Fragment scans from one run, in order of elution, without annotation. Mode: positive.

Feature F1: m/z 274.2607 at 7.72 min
# Product m/z	rel_int
88.0455	5
102.0628	12
106.0572	15
117.0433	4
135.0921	4
230.2325	8
254.2311	6
256.2477	23
274.2598	100

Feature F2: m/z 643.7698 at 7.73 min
# Product m/z	rel_int
117.0640	5
123.0151	4
175.1092	5
176.0456	3
181.0583	4
195.0773	3
209.0612	4
233.1554	5
234.1608	3
251.0922	3
295.1355	3
309.1198	4
311.1707	3
313.1819	3
319.2109	3
321.2303	6
322.2313	3
365.0937	5
380.7318	3
585.5129	5
587.5441	4
588.5245	3
641.2938	3
641.3538	3
641.4452	10
641.5132	4
641.5767	4
643.7690	100

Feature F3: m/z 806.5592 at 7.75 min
# Product m/z	rel_int
86.0666	3
99.0509	5
117.0610	2
123.0137	2
146.9574	2
157.0989	9
177.0993	1
206.1206	2
215.1466	3
264.1654	1
295.1377	1
371.2281	2
429.2730	2
437.1806	2
545.3704	2
578.5115	2
621.4853	3
738.5220	1
745.4811	4
746.4769	3
759.3988	2
767.4481	2
802.6060	2
803.6022	5
804.5510	10
804.6672	2
804.9000	1
806.5569	100

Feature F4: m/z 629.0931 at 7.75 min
# Product m/z	rel_int
117.0644	3
157.0780	2
175.0195	1
175.1102	2
215.1246	3
223.0795	2
233.1570	2
299.2953	2
302.6952	2
313.1833	2
369.1761	2
371.2278	3
571.4983	2
585.5345	3
627.5290	4
629.0928	100

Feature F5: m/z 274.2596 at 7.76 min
# Product m/z	rel_int
88.0446	18
89.0487	4
102.0623	4
106.0570	9
230.1199	6
254.2322	12
256.2482	17
274.2596	100

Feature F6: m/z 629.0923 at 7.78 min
# Product m/z	rel_int
99.0508	2
117.0621	6
123.0142	2
175.1124	4
181.0625	2
186.1059	1
193.0658	2
215.1270	2
233.1555	3
244.1535	2
313.1853	2
341.2002	2
373.2209	2
380.2364	2
389.2478	2
627.3315	2
627.4982	2
627.5408	2
629.0929	100

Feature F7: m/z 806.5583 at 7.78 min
# Product m/z	rel_int
99.0511	3
132.0748	3
137.0286	2
146.9587	5
157.0993	10
206.0042	2
206.1185	2
215.1410	4
235.1462	3
469.3022	2
578.5115	21
579.5110	6
595.4663	3
621.4861	7
622.4930	4
637.4957	2
745.4857	9
746.4980	3
747.4899	2
759.3981	3
763.4348	3
767.4598	4
787.3747	3
803.5250	4
803.5998	6
803.6667	3
804.5554	15
806.5583	100

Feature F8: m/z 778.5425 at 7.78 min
# Product m/z	rel_int
184.0522	100
185.0548	6
578.5088	4
778.5416	38

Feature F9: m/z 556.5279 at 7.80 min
# Product m/z	rel_int
123.0155	10
133.9926	6
176.0461	8
181.0617	10
239.2202	7
252.2534	12
256.2476	24
264.2546	100
265.2404	19
270.2675	10
271.2710	6
282.2644	71
283.2711	19
293.1641	6
300.2789	69
301.2818	16
311.1668	6
318.2902	19
319.2932	6
353.1814	6
520.5034	21
521.5127	7
538.5180	69
539.5211	44
553.2543	7
553.2851	8
553.3346	6
556.5260	7

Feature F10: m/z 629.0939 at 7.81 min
# Product m/z	rel_int
99.0489	2
117.0638	5
137.0316	1
175.1103	2
186.1065	3
233.1623	3
255.1419	2
313.1875	2
341.1974	2
373.2242	2
447.2873	2
487.3177	1
585.5289	1
627.4383	1
627.5388	2
629.0930	100

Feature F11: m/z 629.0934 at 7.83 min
# Product m/z	rel_int
80.9156	1
81.0006	2
117.0645	5
123.0133	1
175.1123	4
186.1006	2
215.1260	2
233.1588	4
244.1521	1
291.1967	2
307.1448	1
319.2168	1
374.2278	1
389.2470	2
429.2690	1
585.5317	1
627.3188	1
627.3629	1
627.5244	3
629.0922	100

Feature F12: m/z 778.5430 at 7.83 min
# Product m/z	rel_int
184.0527	100
185.0557	5
778.5460	19

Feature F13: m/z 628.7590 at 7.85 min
# Product m/z	rel_int
80.9973	3
117.0634	3
123.0139	2
137.0322	1
175.1109	4
176.0419	2
193.0662	2
215.1282	2
233.1581	5
244.1485	2
273.1670	2
319.2135	2
341.1968	3
487.3291	2
566.5541	1
571.5098	1
574.3904	2
625.2850	2
626.3828	2
628.7573	100

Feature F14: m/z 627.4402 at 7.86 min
# Product m/z	rel_int
115.0470	30
117.0627	100
123.0148	32
175.1104	37
176.0450	49
184.9608	21
195.0761	28
197.0637	21
215.1280	37
247.8108	25
295.1033	25
313.1862	30
313.2692	24
339.1792	21
343.2177	30
373.2310	27
389.2468	27
400.2555	20
437.2114	22
458.8018	25
497.8443	22
583.4016	29
624.0267	44
624.0867	33
625.3209	38

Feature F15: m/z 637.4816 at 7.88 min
# Product m/z	rel_int
123.0149	4
209.0600	3
309.1196	3
310.2990	7
313.1913	3
330.1704	3
335.1725	3
389.2523	3
437.1917	5
538.9926	3
634.4268	6
635.3513	4
635.4387	8
635.9272	4
637.4798	100

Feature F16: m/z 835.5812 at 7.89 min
# Product m/z	rel_int
157.0987	10
162.0298	3
177.0958	4
184.0538	2
184.9609	3
207.1254	3
215.1453	5
216.1420	2
216.9058	4
233.1602	2
269.1233	2
429.2788	3
611.4637	2
637.4788	10
638.4838	10
717.4480	2
832.5643	3
833.1055	4
833.3840	2
833.6055	9
833.7022	2
835.5817	100

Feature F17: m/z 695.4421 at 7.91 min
# Product m/z	rel_int
80.9166	20
82.9134	9
123.0145	4
123.0910	4
132.0771	4
175.0112	5
195.0770	4
311.1366	4
367.1929	4
406.3251	4
437.1879	5
575.5052	11
576.5034	9
595.4838	4
597.4835	18
598.4868	6
599.5043	4
600.5003	5
611.4560	4
637.4827	100
638.4831	39
639.4886	10
692.1421	9
692.4717	15
692.8102	5
693.1470	4
693.3191	4
693.4802	15

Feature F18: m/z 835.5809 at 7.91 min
# Product m/z	rel_int
99.0508	4
123.0152	2
157.1001	9
158.0982	2
162.0298	2
184.0533	2
184.9586	3
206.1219	4
215.1477	4
216.9059	3
219.0100	2
225.9842	2
235.1428	2
371.2255	2
637.4833	18
638.4791	5
639.4830	3
659.5321	2
832.6091	2
833.5100	2
833.6108	7
835.5824	100

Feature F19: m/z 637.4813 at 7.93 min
# Product m/z	rel_int
133.9921	5
176.0455	7
184.9657	7
197.0550	5
239.0760	6
247.0824	7
267.1093	5
295.1825	5
323.1349	5
335.2487	6
337.2610	5
634.4323	6
635.1483	8
635.4335	5
635.5408	6
637.4791	100

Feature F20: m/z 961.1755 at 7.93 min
# Product m/z	rel_int
80.9174	2
117.0651	5
175.1116	7
176.1139	2
186.1026	7
215.1289	4
233.1591	7
244.1492	4
291.2089	2
389.2321	3
429.2731	2
545.3695	3
637.4780	3
638.4744	2
901.7269	2
902.7273	2
903.7451	5
904.7415	4
922.5383	2
923.5524	2
957.7697	3
958.2001	4
958.7354	3
959.6642	6
961.1719	100

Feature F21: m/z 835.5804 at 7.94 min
# Product m/z	rel_int
117.0620	2
157.0989	10
177.0996	3
197.0583	2
206.1222	5
215.1421	3
299.1884	4
331.2323	2
637.4815	6
638.4828	6
639.4934	2
649.0067	2
832.4400	2
833.4668	3
833.5992	5
833.6588	3
835.5807	100

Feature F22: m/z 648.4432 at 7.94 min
# Product m/z	rel_int
117.0623	3
123.0123	3
175.1129	7
176.0410	3
193.0668	2
233.1572	3
244.1536	2
296.1793	2
309.1243	2
331.2041	2
351.1805	2
351.2149	2
363.1236	2
371.2309	3
379.1820	2
380.2321	2
389.2457	2
477.2277	2
533.2542	2
587.5364	2
588.5384	2
608.4218	4
609.4248	2
645.4156	4
645.5084	4
645.5566	5
646.5602	2
648.4410	100

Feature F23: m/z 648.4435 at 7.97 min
# Product m/z	rel_int
117.0640	4
175.1101	2
186.1065	1
221.1304	1
233.1599	2
237.0967	2
244.1509	2
247.8107	1
255.1368	1
273.1691	1
345.1487	2
349.2468	1
367.1911	1
371.2362	2
380.2377	3
381.2300	1
487.3014	2
587.5460	2
608.4219	2
609.4249	2
645.4315	1
645.5189	1
646.5460	1
648.4409	100

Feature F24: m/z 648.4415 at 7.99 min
# Product m/z	rel_int
80.9985	2
117.0629	5
175.0167	1
175.1133	1
176.0445	2
177.0674	1
186.1027	3
197.0989	1
215.1243	2
233.1560	2
244.1503	2
293.1202	1
313.1883	2
325.1447	1
369.1880	2
389.2431	2
487.3242	1
645.3878	1
645.4852	2
645.5428	1
646.5214	1
648.4409	100

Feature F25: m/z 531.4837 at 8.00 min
# Product m/z	rel_int
123.0173	5
137.0318	4
158.9444	3
162.0273	4
163.0510	4
176.0480	3
184.9639	7
192.9924	4
253.1236	3
255.1067	5
296.0019	3
318.7839	3
365.1049	5
367.1952	3
473.3978	4
529.3597	5
529.4149	3
531.4816	100

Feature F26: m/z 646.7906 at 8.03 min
# Product m/z	rel_int
117.0641	73
175.1100	100
176.0450	31
186.1029	81
233.1594	43
255.1079	21
313.1872	30
371.2353	33
380.2348	44
380.7426	26
447.3057	25
487.3247	25
578.5136	28
643.7633	29
644.5295	29

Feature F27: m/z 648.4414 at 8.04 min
# Product m/z	rel_int
117.0643	5
162.0262	1
175.1111	3
176.0427	1
186.1065	1
197.0586	1
215.1291	2
233.1578	2
244.1516	2
291.2015	1
389.2461	2
429.2758	1
483.1330	1
578.5134	3
579.5155	1
587.5412	1
645.4319	1
645.5082	2
646.5431	1
648.4426	100

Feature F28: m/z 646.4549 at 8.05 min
# Product m/z	rel_int
80.9996	18
117.0643	52
175.1128	60
176.0436	30
179.0822	17
186.1040	100
193.0641	24
233.1578	39
277.1210	18
291.2001	21
293.1239	24
313.6883	20
341.1895	19
371.2418	22
389.2408	17
438.2833	28
447.2912	17
505.3293	26
573.5922	17
578.5122	69
579.5079	31
643.5238	23
643.5832	26
644.4550	19
644.5239	21
644.5665	37

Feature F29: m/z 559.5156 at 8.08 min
# Product m/z	rel_int
123.0908	2
133.9925	2
176.0451	5
184.8694	4
184.9629	2
211.0707	2
266.2690	8
267.2713	3
272.2490	3
284.2836	8
285.2833	4
365.1015	2
538.5145	6
539.5222	9
540.5288	2
557.3856	4
557.4972	4
559.5156	100

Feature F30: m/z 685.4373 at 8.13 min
# Product m/z	rel_int
184.9558	6
187.0136	5
239.0739	4
267.1134	4
337.1179	7
357.2355	4
365.1009	5
392.2496	4
409.2091	4
627.5378	4
667.4564	5
682.1241	26
682.4647	56
682.7984	51
683.1293	22
683.4624	10
683.5586	12
683.6213	11
683.7975	5
685.4379	100

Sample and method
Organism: Arrhenia epichysium
Mass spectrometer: impact HD
Run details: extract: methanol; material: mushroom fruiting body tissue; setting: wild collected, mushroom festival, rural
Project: Mount Pisgah Mushrooms 2019 Samples
